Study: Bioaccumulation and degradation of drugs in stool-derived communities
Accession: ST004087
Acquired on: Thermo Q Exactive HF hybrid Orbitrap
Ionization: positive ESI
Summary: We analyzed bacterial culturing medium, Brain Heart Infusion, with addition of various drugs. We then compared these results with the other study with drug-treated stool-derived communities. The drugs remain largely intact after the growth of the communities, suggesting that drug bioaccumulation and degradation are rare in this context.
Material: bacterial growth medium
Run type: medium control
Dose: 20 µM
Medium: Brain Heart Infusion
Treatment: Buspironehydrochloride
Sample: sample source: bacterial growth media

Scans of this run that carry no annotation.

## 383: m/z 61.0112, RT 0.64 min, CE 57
strong (>30%): 61.011
weak (<5%): 57.638

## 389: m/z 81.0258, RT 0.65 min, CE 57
strong (>30%): 65.994
medium (5-30%): 63.007 64.015

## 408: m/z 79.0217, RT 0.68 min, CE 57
strong (>30%): 63.998 79.022
medium (5-30%): 61.011 62.019

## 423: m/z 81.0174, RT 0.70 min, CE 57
strong (>30%): 65.994 81.017
medium (5-30%): 63.007 64.015

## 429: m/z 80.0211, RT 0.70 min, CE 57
strong (>30%): 63.998 65.002 64.998 62.015 80.021
medium (5-30%): 62.011 63.022 63.018

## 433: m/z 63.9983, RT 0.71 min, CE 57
strong (>30%): 63.998
medium (5-30%): 59.967
weak (<5%): 55.279 52.128

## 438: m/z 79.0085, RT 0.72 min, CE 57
strong (>30%): 63.998
medium (5-30%): 61.011 62.019

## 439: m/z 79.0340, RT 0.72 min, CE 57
strong (>30%): 63.998
medium (5-30%): 61.011 62.019

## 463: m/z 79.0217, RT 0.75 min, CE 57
strong (>30%): 63.998 79.022
medium (5-30%): 61.011 62.019

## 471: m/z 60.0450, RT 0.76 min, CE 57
strong (>30%): 60.045
weak (<5%): 60.081

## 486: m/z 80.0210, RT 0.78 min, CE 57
strong (>30%): 63.998 65.002 64.998 62.015 80.021
medium (5-30%): 62.011 63.022
weak (<5%): 63.018

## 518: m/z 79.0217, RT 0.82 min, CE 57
strong (>30%): 63.998 79.022
medium (5-30%): 61.011 62.019

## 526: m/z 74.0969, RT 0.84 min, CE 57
strong (>30%): 74.097
weak (<5%): 57.070 56.050 57.034

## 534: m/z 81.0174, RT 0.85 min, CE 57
strong (>30%): 65.994 81.017
medium (5-30%): 63.007 64.015

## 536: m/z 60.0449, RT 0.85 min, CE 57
strong (>30%): 60.045
weak (<5%): 60.081

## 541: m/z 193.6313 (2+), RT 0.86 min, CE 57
strong (>30%): 81.070 95.086 122.071 72.081 67.055 236.187 110.084 79.055
medium (5-30%): 219.161 193.631 89.061 179.634 165.114 150.102 55.055 98.097 109.065 59.050 56.050 97.040 148.087 80.050

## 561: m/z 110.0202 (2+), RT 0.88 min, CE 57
strong (>30%): 87.004 113.964 100.081
medium (5-30%): 131.974 96.010 67.042 82.065 81.473 69.502 145.483

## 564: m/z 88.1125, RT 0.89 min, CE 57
strong (>30%): 88.113
medium (5-30%): 70.066

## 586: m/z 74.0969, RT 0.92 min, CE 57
strong (>30%): 74.097
weak (<5%): 57.071 56.050

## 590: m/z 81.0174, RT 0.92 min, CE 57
strong (>30%): 65.994 81.017
medium (5-30%): 63.007 64.015

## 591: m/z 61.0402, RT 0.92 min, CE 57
strong (>30%): 61.040
medium (5-30%): 61.011

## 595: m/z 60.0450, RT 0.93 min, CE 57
strong (>30%): 60.045
weak (<5%): 57.935

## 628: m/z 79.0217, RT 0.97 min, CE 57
strong (>30%): 63.998 79.022
medium (5-30%): 61.011 62.019

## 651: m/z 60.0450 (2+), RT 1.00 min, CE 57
strong (>30%): 60.045
weak (<5%): 60.081

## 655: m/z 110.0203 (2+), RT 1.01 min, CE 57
strong (>30%): 87.005 113.964
medium (5-30%): 82.066 104.922 115.233 100.082 66.873 96.009 65.039 56.382 112.107 66.053

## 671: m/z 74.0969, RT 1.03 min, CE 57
strong (>30%): 74.097
weak (<5%): 57.070 56.050 68.912

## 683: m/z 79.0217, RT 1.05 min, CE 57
strong (>30%): 63.998 79.022
medium (5-30%): 61.011 62.019
weak (<5%): 62.990

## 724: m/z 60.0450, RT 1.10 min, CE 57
strong (>30%): 60.045
weak (<5%): 60.081

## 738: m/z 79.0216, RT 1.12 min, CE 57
strong (>30%): 63.998 79.022
medium (5-30%): 61.011 62.019

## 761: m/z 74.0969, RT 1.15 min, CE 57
strong (>30%): 74.097
weak (<5%): 57.070 56.050

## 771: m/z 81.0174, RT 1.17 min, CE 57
strong (>30%): 65.994 81.017
medium (5-30%): 63.007 64.015

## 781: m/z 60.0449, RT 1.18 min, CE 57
strong (>30%): 60.045
weak (<5%): 60.081

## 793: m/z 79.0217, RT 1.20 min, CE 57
strong (>30%): 63.998 79.022
medium (5-30%): 61.011 62.019

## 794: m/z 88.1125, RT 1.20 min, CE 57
strong (>30%): 88.112
medium (5-30%): 70.066
weak (<5%): 60.081

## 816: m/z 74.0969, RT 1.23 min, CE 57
strong (>30%): 74.097
weak (<5%): 57.070 56.050 57.034

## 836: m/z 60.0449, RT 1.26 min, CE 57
strong (>30%): 60.045
weak (<5%): 60.081

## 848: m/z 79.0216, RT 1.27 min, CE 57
strong (>30%): 63.998 79.022
medium (5-30%): 61.011 62.019

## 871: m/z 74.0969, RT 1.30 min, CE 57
strong (>30%): 74.097
weak (<5%): 57.070 56.050

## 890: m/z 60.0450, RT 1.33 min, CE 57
strong (>30%): 60.045
weak (<5%): 60.081

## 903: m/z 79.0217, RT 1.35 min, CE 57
strong (>30%): 63.998 79.022
medium (5-30%): 61.011 62.019

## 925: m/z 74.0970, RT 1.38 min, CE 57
strong (>30%): 74.097
weak (<5%): 57.071 56.050 57.034

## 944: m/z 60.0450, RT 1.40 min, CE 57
strong (>30%): 60.045
weak (<5%): 60.081

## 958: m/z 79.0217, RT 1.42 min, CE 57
strong (>30%): 63.998 79.022
medium (5-30%): 61.011 62.019
weak (<5%): 62.990

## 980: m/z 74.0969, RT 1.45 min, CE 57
strong (>30%): 74.097
medium (5-30%): 58.066 59.074
weak (<5%): 57.071 56.050 57.034

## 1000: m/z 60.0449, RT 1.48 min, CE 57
strong (>30%): 60.045
weak (<5%): 60.081

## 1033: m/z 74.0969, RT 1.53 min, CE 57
strong (>30%): 74.097
medium (5-30%): 58.066
weak (<5%): 59.074 57.071 56.050

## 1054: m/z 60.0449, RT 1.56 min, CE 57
strong (>30%): 60.045
weak (<5%): 60.082

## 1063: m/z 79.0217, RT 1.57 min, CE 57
strong (>30%): 63.998 79.022
medium (5-30%): 61.011 62.019

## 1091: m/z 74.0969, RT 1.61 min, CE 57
strong (>30%): 74.097
weak (<5%): 57.070 56.050 58.066 59.073

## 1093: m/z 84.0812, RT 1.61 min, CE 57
strong (>30%): 84.081
medium (5-30%): 56.050
weak (<5%): 68.949

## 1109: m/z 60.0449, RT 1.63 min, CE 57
strong (>30%): 60.045
weak (<5%): 60.081

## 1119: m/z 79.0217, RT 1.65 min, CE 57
strong (>30%): 63.998 79.022
medium (5-30%): 61.011 62.019

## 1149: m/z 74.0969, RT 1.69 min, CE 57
strong (>30%): 74.097
medium (5-30%): 57.070
weak (<5%): 56.050 57.034

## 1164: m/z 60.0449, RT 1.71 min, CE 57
strong (>30%): 60.045
medium (5-30%): 60.081

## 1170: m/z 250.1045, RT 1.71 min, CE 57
strong (>30%): 114.066

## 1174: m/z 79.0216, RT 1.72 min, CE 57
strong (>30%): 63.998 79.022
medium (5-30%): 61.011 62.019
weak (<5%): 62.990

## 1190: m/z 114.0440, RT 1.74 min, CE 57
strong (>30%): 86.072
medium (5-30%): 72.045 104.082

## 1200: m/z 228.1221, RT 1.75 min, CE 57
strong (>30%): 114.066 115.070

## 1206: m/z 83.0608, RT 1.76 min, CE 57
strong (>30%): 83.061
medium (5-30%): 56.050
weak (<5%): 55.055

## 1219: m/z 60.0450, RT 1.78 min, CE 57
strong (>30%): 60.045
medium (5-30%): 60.064 60.081
